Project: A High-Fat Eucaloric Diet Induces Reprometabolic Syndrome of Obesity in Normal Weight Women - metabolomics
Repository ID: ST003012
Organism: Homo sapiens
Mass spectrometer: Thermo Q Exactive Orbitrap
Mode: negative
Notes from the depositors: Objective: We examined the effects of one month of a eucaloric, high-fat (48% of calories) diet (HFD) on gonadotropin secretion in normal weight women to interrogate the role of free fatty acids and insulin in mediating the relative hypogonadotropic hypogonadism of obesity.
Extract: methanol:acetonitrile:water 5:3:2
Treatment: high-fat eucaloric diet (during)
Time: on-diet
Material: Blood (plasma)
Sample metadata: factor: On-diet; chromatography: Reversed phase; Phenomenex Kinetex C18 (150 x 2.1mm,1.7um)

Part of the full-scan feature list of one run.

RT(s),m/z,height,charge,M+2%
94,550.900,2.2e5,1,10
94,442.957,2.1e5,1,-
94,510.944,2.1e5,1,-
94,306.982,2.0e5,-,-
94,114.989,2.0e5,-,-
94,249.964,1.7e5,-,-
94,578.932,1.6e5,1,-
94,388.985,1.4e5,-,-
94,524.960,1.4e5,-,-
94,632.904,1.4e5,-,-
94,618.888,1.3e5,1,-
94,456.972,1.3e5,-,-
94,112.988,1.3e5,-,-
94,113.980,1.2e5,-,-
94,112.988,1.0e5,-,-
94,604.872,9.5e4,-,-
94,580.890,9.4e4,-,-
94,526.918,9.0e4,-,-
94,181.976,8.6e4,-,-
94,648.878,6.9e4,-,-
94,320.998,6.8e4,-,-
94,594.906,6.7e4,-,-
94,686.877,6.6e4,-,-
94,588.877,6.5e4,-,-
94,700.892,6.1e4,-,-
94,520.890,5.7e4,-,-
94,112.990,5.4e4,-,-
94,702.851,5.3e4,-,-
94,662.893,5.2e4,-,-
94,656.863,5.2e4,-,-
94,400.945,5.1e4,-,-
94,716.866,5.1e4,-,-
94,724.850,4.9e4,-,-
94,608.921,4.8e4,-,-
94,540.934,4.7e4,-,-
94,127.995,4.5e4,-,-
94,710.836,4.3e4,-,-
94,112.951,4.2e4,-,-
94,688.835,3.9e4,-,-
94,730.881,3.9e4,-,-
94,534.906,3.8e4,-,-
94,238.994,3.8e4,-,-
94,792.837,3.7e4,-,-
94,778.824,3.2e4,-,-
94,602.893,3.1e4,-,-
94,112.991,3.0e4,-,-
94,808.812,2.9e4,-,-
94,554.949,2.9e4,-,-
94,860.827,2.8e4,-,-
94,806.854,2.8e4,-,-
94,622.937,2.6e4,-,-
94,744.898,2.5e4,-,-
94,67.986,2.4e4,-,-
94,690.925,2.4e4,-,-
94,618.866,2.2e4,-,-
94,292.966,3.2e5,1,6
94,468.897,2.9e5,1,-
94,536.884,1.6e5,1,15
94,512.903,1.1e5,-,-
94,566.874,1.0e5,-,-
94,634.862,9.1e4,-,-
94,224.978,7.9e4,-,-
94,458.931,6.0e4,-,-
94,390.943,5.7e4,-,-
94,333.926,4.9e4,-,-
94,672.862,4.3e4,-,-
94,452.903,3.6e4,-,-
94,472.946,3.5e4,-,-
94,664.852,3.4e4,-,-
94,113.017,3.0e4,-,-
94,158.988,2.3e4,-,-
94,770.838,2.2e4,-,-
94,582.888,1.7e4,-,-
95,444.915,9.6e4,-,-
95,376.928,9.3e4,-,-
95,506.874,7.7e4,-,-
95,574.862,7.4e4,-,-
95,642.849,5.7e4,-,-
95,726.811,4.1e4,-,-
95,596.865,3.7e4,-,-
95,604.851,3.7e4,-,-
95,740.823,3.3e4,-,-
95,322.956,2.7e4,-,-
95,404.959,2.4e4,-,-
95,610.880,2.2e4,-,-
95,542.891,2.0e4,-,-
95,498.887,1.6e5,-,-
95,552.859,1.2e5,-,-
95,620.846,7.0e4,-,-
95,440.902,6.4e4,-,-
95,658.823,6.2e4,-,-
95,454.917,4.4e4,-,-
95,672.836,3.9e4,-,-
95,528.877,3.6e4,-,-
95,500.883,3.1e4,-,-
95,384.916,3.0e4,-,-
95,794.799,3.0e4,-,-
95,810.774,3.0e4,-,-
95,432.896,2.9e4,-,-
95,718.824,2.7e4,-,-
95,508.889,2.3e4,-,-
95,554.857,2.2e4,-,-
95,514.900,2.2e4,-,-
96,484.871,2.0e5,1,24
96,430.899,1.5e5,-,-
96,318.943,9.1e4,-,-
96,590.836,8.1e4,-,-
96,438.887,7.4e4,-,-
96,386.930,7.1e4,-,-
96,308.940,6.9e4,-,-
96,582.848,6.5e4,-,-
96,674.797,5.4e4,-,-
96,636.821,5.1e4,-,-
96,536.864,4.3e4,-,-
96,742.785,4.2e4,-,-
96,650.836,4.2e4,-,-
96,364.909,2.8e4,-,-
96,688.809,2.7e4,-,-
96,620.824,2.7e4,-,-
96,666.810,2.0e4,-,-
96,416.884,2.9e5,-,-
96,304.927,2.7e5,-,-
96,362.912,2.1e5,-,-
96,388.889,1.8e5,-,-
96,432.858,1.6e5,-,-
96,210.962,1.5e5,-,-
96,500.845,1.5e5,-,-
96,372.915,1.5e5,-,-
96,294.924,1.4e5,-,-
96,522.848,1.3e5,-,-
96,454.861,1.0e5,-,-
96,538.822,1.0e5,-,-
96,514.861,9.7e4,-,-
96,456.876,8.9e4,-,-
96,606.810,8.9e4,-,-
96,568.833,8.8e4,-,-
96,370.899,8.8e4,-,-
96,334.918,8.0e4,-,-
96,446.874,8.0e4,-,-
96,402.905,7.0e4,-,-
96,418.880,6.4e4,-,-
96,250.955,6.1e4,-,-
96,690.771,4.8e4,-,-
96,584.807,4.3e4,-,-
96,470.892,4.3e4,-,-
96,758.759,4.0e4,-,-
96,460.889,3.8e4,-,-
96,598.822,3.7e4,-,-
96,468.877,3.6e4,-,-
96,502.843,3.5e4,-,-
96,652.795,3.4e4,-,-
96,552.838,3.2e4,-,-
96,392.902,2.8e4,-,-
96,540.820,2.5e4,-,-
96,608.808,2.3e4,-,-
96,390.887,2.2e4,-,-
96,524.864,2.2e4,-,-
96,358.847,2.1e4,-,-
96,624.781,2.1e4,-,-
96,140.979,2.0e4,-,-
96,456.859,1.9e4,-,-
96,524.845,1.9e4,-,-
96,516.858,1.7e4,-,-
96,612.838,1.6e4,-,-
96,448.871,1.5e4,-,-
96,472.850,6.8e4,-,-
96,516.819,6.2e4,-,-
96,622.783,5.3e4,-,-
96,530.835,3.1e4,-,-
96,129.975,2.6e4,-,-
96,706.744,2.3e4,-,-
96,668.768,2.2e4,-,-
96,306.925,1.9e4,-,-
96,510.827,1.7e4,-,-
97,236.939,2.8e5,-,-
97,320.901,2.5e5,-,-
97,470.834,1.0e5,-,-
97,554.796,8.1e4,-,-
97,378.886,7.5e4,-,-
97,366.868,4.8e4,-,-
97,638.757,3.7e4,-,-
97,226.936,3.4e4,-,-
97,322.900,3.4e4,-,-
97,462.848,3.3e4,-,-
97,314.917,3.0e4,-,-
97,400.890,2.8e4,-,-
97,374.821,2.4e4,-,-
97,556.794,2.3e4,-,-
97,472.833,2.2e4,-,-
97,182.967,2.2e4,-,-
97,422.835,2.1e4,-,-
97,238.938,2.0e4,-,-
97,426.866,1.9e4,-,-
97,342.904,1.6e4,-,-
97,252.914,2.5e5,-,-
97,364.870,2.4e5,-,-
97,234.924,2.2e5,-,-
97,336.875,2.1e5,-,-
97,212.921,1.8e5,-,-
97,296.883,1.8e5,-,-
97,218.963,1.7e5,-,-
97,318.886,1.7e5,-,-
97,404.863,1.7e5,-,-
97,168.951,1.4e5,-,-
97,302.912,1.1e5,-,-
97,334.860,1.1e5,-,-
97,386.873,1.0e5,-,-
97,402.847,8.9e4,-,-
97,486.809,8.3e4,-,-
97,268.888,8.3e4,-,-
97,420.837,7.9e4,-,-
97,200.889,7.7e4,-,-
97,448.832,7.4e4,-,-
97,213.085,6.4e4,-,-
97,380.844,6.0e4,-,-
97,330.891,5.8e4,-,-
97,232.925,5.7e4,-,-
97,352.849,5.2e4,-,-
97,488.824,4.9e4,-,-
97,434.855,4.7e4,-,-
97,418.821,4.7e4,-,-
97,570.770,4.6e4,-,-
97,338.874,4.5e4,-,-
97,290.891,4.1e4,-,-
97,298.881,4.0e4,-,-
97,229.059,4.0e4,-,-
97,310.898,3.8e4,-,-
97,254.912,3.4e4,-,-
97,184.925,3.3e4,-,-
97,406.861,3.2e4,-,-
97,358.878,3.0e4,-,-
97,274.917,3.0e4,-,-
97,290.860,3.0e4,-,-
97,248.940,2.9e4,-,-
97,350.834,2.9e4,-,-
97,346.865,2.7e4,-,-
97,442.840,2.7e4,-,-
97,214.919,2.5e4,-,-
97,332.902,2.5e4,-,-
97,158.969,2.5e4,-,-
97,450.829,2.4e4,-,-
97,374.852,2.4e4,-,-
97,268.878,2.3e4,-,-
97,502.783,2.3e4,-,-
97,219.963,2.2e4,-,-
97,532.793,2.2e4,-,-
97,390.795,1.9e4,-,-
97,270.886,1.6e4,-,-
97,278.930,1.3e4,-,-
98,100.963,2.1e5,-,-
98,250.898,1.7e5,-,-
98,144.953,1.3e5,-,-
98,266.872,5.1e4,-,-
98,262.904,4.3e4,-,-
98,118.929,4.2e4,-,-
98,284.886,3.6e4,-,-
98,246.930,3.2e4,-,-
98,306.834,2.7e4,-,-
98,114.979,2.1e4,-,-
98,306.865,2.1e4,-,-
98,179.941,1.8e4,-,-
98,302.925,1.7e4,-,-
98,300.860,1.5e4,-,-
98,102.961,1.4e4,-,-
98,340.881,2.9e4,-,-
98,216.898,4.0e4,-,-
98,222.903,3.9e4,-,-
98,180.939,2.6e4,-,-
98,192.957,2.4e4,-,-
98,268.912,2.1e4,-,-
98,264.914,1.7e4,-,-
98,123.979,1.6e4,-,-
99,294.875,2.1e4,-,-
99,256.920,1.0e5,-,-
99,200.923,8.9e4,-,-
99,206.929,6.6e4,-,-
99,166.936,3.2e4,-,-
99,324.907,3.0e4,-,-
99,278.901,2.6e4,-,-
99,270.935,2.2e4,-,-
99,220.887,2.2e4,-,-
99,160.948,2.0e4,-,-
99,258.917,1.8e4,-,-
99,384.874,1.5e4,-,-
99,240.916,1.2e4,-,-
99,164.956,1.2e4,-,-
99,216.884,9.2e3,-,-
100,150.946,5.5e4,-,-
100,257.066,2.8e4,-,-
100,316.886,2.6e4,-,-
100,178.933,2.1e4,-,-
100,220.944,1.3e4,-,-
100,172.894,1.2e4,-,-
100,257.919,1.1e4,-,-
100,262.865,9.7e3,-,-
100,124.003,8.9e3,-,-
100,145.097,1.6e5,1,-
100,88.987,7.8e4,-,-
100,222.872,6.8e4,-,-
100,210.913,6.3e4,-,-
100,194.876,2.8e4,-,-
100,145.086,2.4e4,-,-
100,216.918,1.7e4,-,-
100,241.945,1.4e4,-,-
100,214.939,1.4e4,-,-
100,163.971,1.3e4,-,-
100,141.988,1.2e4,-,-
100,154.935,1.2e4,-,-
100,246.891,1.2e4,-,-
100,207.105,1.1e4,-,-
101,131.081,7.6e4,-,-
101,215.129,6.2e4,-,-
101,204.913,3.2e4,-,-
101,237.871,2.6e4,-,-
101,154.883,2.6e4,-,-
101,234.872,2.0e4,-,-
101,106.013,1.9e4,-,-
101,232.966,1.6e4,-,-
101,258.943,1.4e4,-,-
101,146.965,1.3e4,-,-
101,115.000,1.2e4,-,-
101,250.906,1.2e4,-,-
101,109.014,1.0e4,-,-
101,110.969,9.1e3,-,-
101,118.926,2.4e5,-,-
101,76.987,1.3e5,-,-
101,241.092,8.2e4,-,-
101,90.018,6.7e4,-,-
101,103.002,5.7e4,-,-
101,110.974,3.3e4,-,-
101,188.939,2.3e4,-,-
101,168.972,1.9e4,-,-
101,92.964,1.9e4,-,-
101,118.013,1.6e4,-,-
101,272.901,1.5e4,-,-
101,308.933,1.5e4,-,-
101,244.906,1.3e4,-,-
101,242.942,1.2e4,-,-
101,260.849,1.2e4,-,-
101,238.901,1.1e4,-,-
101,156.066,1.1e4,-,-
102,243.909,3.9e4,-,-
102,300.912,3.3e4,-,-
102,132.029,2.8e4,-,-
102,195.086,2.6e4,-,-
102,238.870,2.3e4,-,-
102,273.883,2.3e4,-,-
102,142.025,2.2e4,-,-
102,198.965,1.7e4,-,-
102,159.113,1.7e4,-,-
102,182.988,1.6e4,-,-
102,155.946,1.5e4,-,-
102,165.019,1.4e4,-,-
102,242.873,1.3e4,-,-
102,130.928,1.2e4,-,-
102,220.913,1.1e4,-,-
102,255.233,1.0e4,-,-
102,183.138,3.4e4,-,-
102,73.039,2.8e4,-,-
102,124.014,2.5e4,-,-
102,287.150,2.3e4,-,-
102,117.066,2.1e4,-,-
102,197.903,1.8e4,-,-
102,236.870,1.4e4,-,-
102,204.970,1.4e4,-,-
102,256.927,1.3e4,-,-
102,228.932,1.3e4,-,-
102,136.990,1.1e4,-,-
102,272.884,1.0e5,-,-
102,88.003,8.4e4,-,-
102,200.129,7.4e4,-,-
102,131.045,2.1e4,-,-
102,163.952,1.8e4,-,-
102,99.027,1.7e4,-,-
102,206.944,1.7e4,-,-
102,200.945,1.6e4,-,-
102,244.875,1.2e4,-,-
103,261.135,1.7e5,-,-
103,261.075,9.3e4,-,-
103,307.080,6.6e4,-,-
103,195.102,6.6e4,-,-
103,167.107,4.3e4,-,-
103,130.086,2.2e4,-,-
103,116.053,1.5e4,-,-
103,257.847,1.4e4,-,-
103,190.928,1.4e4,-,-
103,113.925,1.2e4,-,-
103,159.102,2.5e5,-,-
103,337.143,2.8e4,-,-
103,160.938,1.8e4,-,-
103,104.034,1.4e4,-,-
103,157.920,1.3e4,-,-
103,164.971,1.2e4,-,-
104,188.071,1.6e5,-,-
104,149.060,1.0e5,-,-
104,214.145,2.6e5,-,-
104,232.059,5.0e4,-,-
104,97.003,3.8e4,-,-
104,301.166,3.0e4,-,-
104,128.045,2.8e4,-,-
